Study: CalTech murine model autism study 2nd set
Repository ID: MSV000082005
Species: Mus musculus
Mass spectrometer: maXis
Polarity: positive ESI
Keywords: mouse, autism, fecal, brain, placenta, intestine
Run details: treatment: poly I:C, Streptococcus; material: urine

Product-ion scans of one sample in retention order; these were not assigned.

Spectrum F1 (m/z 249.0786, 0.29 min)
86.0945 (86), 98.0580 (93), 114.0707 (139), 118.0626 (113), 118.0822 (86), 119.0282 (93), 129.0147 (319), 131.0148 (96), 137.0605 (113), 138.0533 (289), 141.0641 (129), 147.0250 (421), 148.1100 (100), 161.0613 (216), 162.0497 (83), 165.0376 (153), 174.1160 (116), 174.1422 (103), 174.8972 (106), 181.0593 (110), 188.0169 (86), 188.1024 (163), 188.9335 (153), 189.0469 (999), 192.0562 (166), 202.1073 (113), 207.0566 (783), 208.0576 (249)

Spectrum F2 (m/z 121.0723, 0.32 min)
102.0554 (32), 111.0471 (129), 119.0909 (30), 121.0729 (999)

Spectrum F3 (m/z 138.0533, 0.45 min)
111.0081 (999), 118.0342 (96), 122.0096 (43), 127.0084 (111), 130.0215 (82), 138.0546 (806)

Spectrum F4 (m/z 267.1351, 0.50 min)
85.0643 (67), 96.0418 (53), 98.0605 (58), 119.0371 (67), 125.0703 (51), 126.0541 (60), 130.0885 (161), 135.9864 (55), 136.0623 (508), 137.0664 (120), 139.9999 (48), 151.0452 (46), 151.0628 (63), 153.0649 (193), 154.0531 (46), 158.0965 (77), 164.0640 (82), 168.9800 (60), 180.0977 (72), 183.9542 (53), 195.0116 (72), 207.0488 (53), 225.1224 (77), 230.9852 (48), 233.0107 (65), 237.1578 (55), 249.1945 (60), 267.1319 (999)

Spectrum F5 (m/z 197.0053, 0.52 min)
114.0734 (116), 121.0998 (87), 125.0712 (53), 126.1052 (136), 128.0185 (209), 129.0151 (194), 136.9032 (97), 138.0555 (175), 150.0566 (78), 151.0861 (175), 169.0461 (116), 172.9348 (131), 175.0228 (112), 178.0860 (97), 179.1542 (92), 180.0622 (112), 183.0558 (92), 190.9528 (97), 197.0078 (999)

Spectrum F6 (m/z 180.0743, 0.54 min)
99.0435 (57), 102.9913 (52), 107.0868 (48), 120.0409 (114), 122.0627 (55), 122.0942 (59), 132.9673 (43), 133.0407 (62), 134.0595 (50), 136.0771 (76), 145.0541 (52), 148.0362 (78), 157.9716 (78), 161.0308 (55), 163.0260 (62), 163.0579 (55), 164.0558 (48), 169.0479 (50), 180.0709 (999)

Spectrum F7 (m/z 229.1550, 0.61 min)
90.9774 (61), 114.0681 (44), 115.0882 (56), 124.0373 (52), 129.1012 (61), 135.0265 (48), 142.0890 (176), 143.0101 (153), 143.0839 (52), 156.0768 (61), 163.9352 (56), 168.0620 (82), 168.1396 (61), 170.0766 (42), 173.0950 (56), 182.0743 (73), 184.0720 (54), 186.9832 (46), 187.0846 (50), 190.9639 (42), 192.0552 (33), 193.0400 (46), 215.0980 (52), 229.1536 (999)

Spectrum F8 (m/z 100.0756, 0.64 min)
88.0187 (116), 97.0330 (141), 100.0758 (999)

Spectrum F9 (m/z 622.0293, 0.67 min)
166.0152 (51), 170.9902 (46), 190.9787 (59), 225.9584 (46), 236.9855 (44), 251.0440 (44), 285.9412 (55), 287.9508 (87), 289.1160 (44), 289.9403 (44), 292.8908 (46), 301.0554 (61), 311.0826 (44), 329.9564 (70), 383.9191 (46), 393.9739 (122), 406.9393 (57), 455.9756 (55), 466.8467 (49), 476.0176 (68), 477.8913 (55), 486.5127 (57), 494.0151 (53), 528.0062 (49), 547.8182 (65), 597.8173 (44), 607.2764 (55), 622.0292 (999)

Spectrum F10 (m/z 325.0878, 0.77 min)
136.0765 (259), 140.9709 (106), 143.9602 (110), 146.0454 (178), 149.0200 (110), 151.0502 (115), 157.0797 (279), 157.9733 (135), 162.0533 (144), 177.0129 (110), 180.0646 (312), 182.0801 (375), 189.9863 (106), 203.0143 (106), 212.0799 (139), 220.0469 (91), 224.0127 (120), 236.9401 (120), 248.0224 (91), 252.0432 (202), 254.9637 (96), 255.9827 (91), 266.1583 (110), 267.0054 (91), 300.8478 (101), 309.2485 (168), 323.0471 (101), 325.0862 (999)

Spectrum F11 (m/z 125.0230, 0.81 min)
88.0223 (88), 97.0264 (141), 106.9894 (34), 109.0770 (91), 110.0734 (50), 120.9781 (66), 125.0233 (999)

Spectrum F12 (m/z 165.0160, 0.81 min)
98.9805 (101), 99.1022 (62), 118.9380 (89), 119.9842 (120), 120.0559 (89), 120.0800 (999), 122.0258 (93), 123.0434 (202), 123.1472 (43), 125.9867 (62), 131.0504 (113), 143.9963 (288), 146.9365 (70), 149.0391 (70), 151.0399 (132)

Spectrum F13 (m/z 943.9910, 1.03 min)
160.1024 (83), 196.0059 (113), 200.0650 (68), 227.0341 (79), 269.1126 (90), 339.1525 (86), 347.9129 (94), 411.9048 (86), 489.0722 (71), 567.9391 (83), 571.4625 (86), 576.7706 (79), 586.9827 (101), 615.3126 (71), 638.9709 (79), 674.9088 (68), 676.7125 (124), 746.7902 (98), 750.0826 (71), 758.1389 (68), 799.4491 (71), 806.9372 (79), 821.9490 (79), 827.3416 (75), 869.9086 (98), 873.9913 (86), 893.5743 (71), 943.9974 (999)

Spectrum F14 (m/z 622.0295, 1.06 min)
84.0053 (74), 134.0188 (82), 212.9130 (62), 232.9214 (65), 246.9027 (65), 267.1559 (88), 272.0215 (112), 274.9286 (65), 287.9455 (68), 292.9380 (68), 297.9763 (62), 298.1027 (71), 307.9562 (77), 324.9232 (68), 352.9996 (77), 355.0933 (74), 374.7981 (71), 382.8570 (88), 401.9173 (65), 414.9746 (85), 451.5312 (106), 455.9472 (65), 457.0550 (65), 475.9811 (65), 558.0201 (74), 565.5365 (88), 609.7356 (65), 622.0284 (999)

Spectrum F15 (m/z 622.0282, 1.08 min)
125.9939 (67), 167.0759 (72), 184.9649 (54), 204.9708 (80), 207.0435 (65), 219.0070 (72), 230.9252 (54), 244.9236 (54), 246.0883 (72), 261.0334 (54), 262.1013 (59), 284.9974 (54), 286.9560 (70), 287.9524 (160), 288.9346 (157), 290.9359 (57), 329.9396 (65), 391.9591 (72), 431.9773 (67), 448.8997 (95), 457.4487 (62), 466.8606 (77), 467.9989 (62), 500.1174 (88), 506.3853 (59), 540.0015 (98), 558.0334 (98), 622.0305 (999)

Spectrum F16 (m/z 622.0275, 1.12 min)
186.9637 (91), 200.9875 (66), 229.9111 (61), 251.0689 (72), 261.1766 (149), 278.8619 (80), 287.0069 (83), 290.0064 (61), 290.9276 (72), 308.9440 (61), 315.0110 (80), 316.0147 (66), 336.9626 (107), 337.1122 (63), 349.9664 (63), 361.9961 (72), 384.3323 (66), 388.0757 (63), 393.9692 (91), 395.9582 (66), 403.4595 (63), 415.9144 (107), 422.8292 (63), 498.8316 (58), 499.0069 (91), 504.0007 (63), 540.0331 (61), 622.0330 (999)

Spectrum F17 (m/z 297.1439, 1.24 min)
110.1027 (64), 112.0712 (38), 121.0205 (123), 121.0637 (50), 126.0571 (159), 130.0802 (89), 143.0069 (58), 177.0134 (62), 192.1054 (48), 203.9995 (54), 211.0243 (40), 215.0671 (46), 219.0022 (42), 228.9583 (40), 249.8669 (40), 250.9752 (38), 253.1558 (70), 256.0451 (46), 275.0080 (28), 277.8746 (56), 279.2315 (48), 291.0503 (34), 297.1439 (999)

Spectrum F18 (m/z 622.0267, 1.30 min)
127.9888 (53), 183.0571 (51), 210.0148 (45), 238.0678 (56), 245.9391 (51), 262.9291 (73), 272.9196 (38), 286.9501 (40), 287.9301 (38), 289.9438 (71), 308.0355 (38), 325.8544 (67), 326.9685 (42), 336.8596 (40), 349.9630 (65), 365.1418 (85), 393.9764 (91), 414.9337 (40), 430.9953 (71), 458.0055 (98), 458.9783 (47), 493.9919 (51), 528.8988 (49), 540.0213 (120), 540.2321 (45), 557.9431 (58), 564.9836 (62), 622.0289 (999)

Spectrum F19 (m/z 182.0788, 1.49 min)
74.9528 (72), 97.9712 (196), 106.9155 (58), 118.9435 (72), 124.0362 (48), 131.9722 (122), 135.0554 (261), 136.0602 (65), 141.9607 (489), 147.1195 (55), 152.9588 (92), 157.9530 (48), 157.9765 (39), 158.9730 (51), 159.9482 (104), 159.9698 (849), 165.0518 (37), 175.0326 (46), 177.9813 (148), 182.0809 (999)

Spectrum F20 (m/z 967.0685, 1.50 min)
175.0878 (43), 182.9729 (40), 205.0553 (41), 238.1079 (32), 243.0827 (40), 323.0770 (33), 388.3863 (32), 412.5027 (41), 447.9307 (32), 474.0105 (32), 508.9635 (32), 565.9531 (91), 589.9188 (33), 614.9133 (37), 656.9653 (46), 677.9864 (120), 694.2889 (36), 699.0037 (40), 784.9832 (32), 789.9813 (32), 790.9975 (46), 876.3429 (50), 886.9017 (33), 922.0143 (999), 922.8904 (32), 923.0228 (160), 924.0193 (44), 943.9709 (46)

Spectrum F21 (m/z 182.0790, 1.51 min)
97.9694 (79), 113.9656 (128), 124.0335 (71), 125.0437 (49), 125.9589 (31), 131.9739 (116), 135.0547 (261), 136.0524 (55), 139.9598 (55), 141.9574 (155), 142.9331 (39), 142.9565 (45), 158.9653 (39), 159.9702 (576), 163.0384 (37), 177.9807 (181), 182.0766 (999)

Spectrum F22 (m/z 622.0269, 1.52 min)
151.9328 (74), 186.9533 (68), 205.0192 (65), 243.9418 (74), 244.8968 (65), 246.9190 (168), 247.9248 (68), 267.0636 (71), 269.0787 (97), 292.9274 (71), 306.9855 (65), 310.9508 (74), 327.9547 (65), 373.9781 (74), 413.8926 (110), 415.9037 (81), 421.0298 (100), 439.0439 (110), 448.0551 (68), 520.0054 (74), 523.9554 (87), 527.0067 (74), 551.4239 (74), 558.0226 (107), 562.1155 (81), 565.0728 (103), 619.9802 (68), 622.0267 (999)

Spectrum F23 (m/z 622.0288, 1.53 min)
176.0401 (47), 207.9805 (61), 228.9722 (52), 244.9257 (80), 247.9358 (47), 289.9435 (139), 292.9325 (52), 299.1285 (56), 329.9604 (54), 331.9584 (49), 339.9738 (49), 349.9574 (54), 363.0221 (66), 393.0126 (56), 398.4604 (92), 407.0049 (56), 414.0047 (61), 415.9788 (49), 449.2355 (52), 450.9949 (47), 469.8357 (47), 475.9909 (127), 490.9529 (49), 516.9896 (96), 540.0043 (68), 544.9835 (49), 601.9221 (54), 622.0291 (999)

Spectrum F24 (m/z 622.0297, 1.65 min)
182.0826 (103), 184.9679 (86), 243.9429 (96), 246.9179 (96), 247.9294 (75), 250.8576 (82), 250.9130 (92), 252.9718 (86), 266.9221 (72), 271.9289 (75), 277.1216 (86), 280.0288 (120), 291.9054 (86), 300.9132 (82), 301.0046 (144), 311.1563 (86), 336.9606 (103), 345.0571 (123), 349.9625 (89), 363.2088 (75), 373.9742 (127), 416.0432 (79), 447.0647 (82), 453.9839 (123), 458.8914 (79), 540.0044 (147), 620.1268 (106), 622.0266 (999)

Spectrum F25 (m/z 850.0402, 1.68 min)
110.0228 (128), 135.0052 (75), 227.0668 (72), 234.9709 (78), 248.9097 (75), 257.9435 (78), 301.1133 (75), 339.9330 (84), 367.8622 (87), 377.1081 (87), 402.0188 (81), 505.1418 (81), 536.1289 (87), 560.8917 (87), 561.9857 (100), 675.9708 (215), 697.0621 (125), 726.1367 (75), 730.4421 (84), 731.9377 (75), 757.3615 (81), 776.9627 (109), 787.0673 (91), 807.9959 (999), 808.9970 (456), 809.9991 (122), 811.8992 (81), 850.0449 (359)

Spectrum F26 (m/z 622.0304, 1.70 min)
191.9696 (97), 193.0339 (66), 227.0230 (52), 231.0421 (57), 234.0668 (54), 266.9439 (54), 270.9120 (52), 271.9258 (73), 271.9799 (47), 272.8653 (52), 274.9229 (75), 276.9659 (47), 290.0038 (54), 292.9954 (61), 308.0421 (54), 309.9516 (57), 351.9605 (82), 353.1455 (49), 393.9748 (82), 476.9630 (87), 478.9719 (52), 519.9907 (68), 540.0086 (80), 542.1057 (49), 554.0142 (64), 562.1981 (57), 589.5659 (82), 622.0256 (999)

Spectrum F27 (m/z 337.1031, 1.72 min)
112.0848 (106), 112.9749 (102), 116.9847 (156), 139.0536 (123), 150.9865 (151), 160.0944 (119), 178.0828 (90), 180.0681 (78), 198.0395 (111), 199.0215 (98), 204.0557 (115), 210.0531 (82), 215.0326 (143), 221.0886 (94), 230.0155 (115), 240.0258 (82), 259.1554 (135), 260.8868 (86), 276.9721 (115), 287.0312 (78), 296.1205 (135), 305.9749 (90), 321.0693 (131), 333.0016 (106), 335.0796 (139), 335.1629 (106), 335.2548 (143), 337.1067 (999)

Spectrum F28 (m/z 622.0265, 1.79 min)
185.9436 (80), 207.9575 (284), 227.9392 (73), 257.0357 (101), 257.9840 (135), 291.9413 (69), 308.9943 (90), 322.8900 (104), 351.9562 (69), 352.8107 (80), 361.1028 (87), 391.0226 (69), 411.9810 (135), 412.8927 (66), 413.9709 (121), 424.7580 (80), 457.1484 (101), 470.9967 (146), 475.9865 (69), 482.9897 (87), 494.0064 (73), 516.9807 (73), 540.0081 (76), 541.0019 (80), 544.4589 (118), 558.0309 (121), 581.9943 (87), 622.0309 (999)

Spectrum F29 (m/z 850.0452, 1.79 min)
133.0500 (50), 140.0571 (48), 166.0212 (50), 194.0128 (54), 211.9405 (46), 227.0214 (62), 241.9476 (50), 246.9028 (56), 257.9820 (82), 259.9764 (54), 267.2929 (84), 303.0951 (56), 422.0165 (48), 516.8782 (70), 563.9722 (70), 659.0291 (50), 675.9991 (74), 687.8943 (48), 693.9868 (68), 725.8618 (48), 757.1928 (66), 770.4037 (54), 807.7070 (58), 808.0008 (999), 808.9130 (62), 810.0084 (111), 814.7240 (48), 850.0403 (257)

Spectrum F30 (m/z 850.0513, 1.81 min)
231.9713 (50), 232.9220 (80), 247.9806 (48), 248.9081 (57), 257.9773 (96), 267.0140 (52), 293.0012 (46), 297.9343 (52), 299.9155 (64), 309.9710 (52), 326.9225 (52), 337.0403 (61), 431.0921 (52), 461.9934 (48), 473.0414 (61), 492.9935 (61), 543.9547 (107), 554.9464 (57), 675.9734 (66), 678.0197 (48), 689.9910 (52), 695.9844 (80), 717.0250 (48), 795.9509 (57), 807.3554 (55), 807.9986 (999), 809.0011 (209), 850.0508 (289)
